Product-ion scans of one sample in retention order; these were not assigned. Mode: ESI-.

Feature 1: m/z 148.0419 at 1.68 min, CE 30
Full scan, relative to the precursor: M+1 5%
87.007:2,89.023:100,90.026:10,106.027:41,121.028:6,139.984:1,148.040:2

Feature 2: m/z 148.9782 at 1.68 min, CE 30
66.008:2,82.039:1,89.022:2,107.034:7,108.018:12,126.029:12,133.014:100

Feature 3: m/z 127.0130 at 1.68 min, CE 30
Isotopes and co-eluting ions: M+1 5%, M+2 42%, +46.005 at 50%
56.000:4,58.014:3,67.089:3,75.058:3,82.028:30,84.044:14,127.013:100

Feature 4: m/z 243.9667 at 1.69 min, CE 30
84.007:6,92.926:5,99.924:100,100.924:9,112.039:2,115.919:7,133.013:2,140.033:2,141.037:3,152.994:2,153.029:23,154.033:39,155.033:3,155.045:5,155.950:10,173.961:55,174.962:6,184.043:5,187.108:3,199.977:2,225.956:2,243.967:8

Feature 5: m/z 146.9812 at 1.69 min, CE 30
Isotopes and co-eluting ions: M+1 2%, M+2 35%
61.987:40,89.023:100,90.026:6,129.017:4,146.981:5

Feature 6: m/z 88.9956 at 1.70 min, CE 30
69.039:51,71.012:100,87.007:66

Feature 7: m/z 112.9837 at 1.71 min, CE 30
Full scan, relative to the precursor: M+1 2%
68.994:100,69.997:1,112.984:5

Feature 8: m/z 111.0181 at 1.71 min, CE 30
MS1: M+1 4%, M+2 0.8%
68.311:4,96.838:1,111.018:100

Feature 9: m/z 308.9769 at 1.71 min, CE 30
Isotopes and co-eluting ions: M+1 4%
61.987:3,78.957:21,87.007:6,88.010:2,89.022:4,96.968:30,125.871:39,138.978:3,157.861:28,158.924:4,160.840:10,164.894:2,176.934:2,192.925:3,192.989:2,211.000:100,212.003:5,272.908:2,308.976:6

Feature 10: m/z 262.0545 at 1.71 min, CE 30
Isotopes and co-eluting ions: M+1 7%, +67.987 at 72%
78.957:2,89.023:25,96.968:1,133.014:12,150.040:100,151.045:3,172.022:2,172.975:1,190.986:2,232.996:2,235.012:2,262.055:4

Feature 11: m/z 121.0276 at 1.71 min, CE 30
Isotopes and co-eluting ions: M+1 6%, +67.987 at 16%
61.987:12,66.008:1,66.033:1,94.028:22,108.020:1,121.028:100

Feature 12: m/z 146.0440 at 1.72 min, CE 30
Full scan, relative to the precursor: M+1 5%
57.033:1,58.028:1,61.987:50,74.023:5,84.044:2,89.023:100,102.054:6,116.034:1,129.018:6,146.044:5

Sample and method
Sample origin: Homo sapiens
Sample: time: 72 h pyruvate deprivation; treatment: nicotinamide 10 mM for 6 h, then pyruvate deprivation; strain: RKO; genotype: wild type (negative control shRNA); material: colorectal cancer cells; method: negative mode, HSS T3 reversed phase
Title: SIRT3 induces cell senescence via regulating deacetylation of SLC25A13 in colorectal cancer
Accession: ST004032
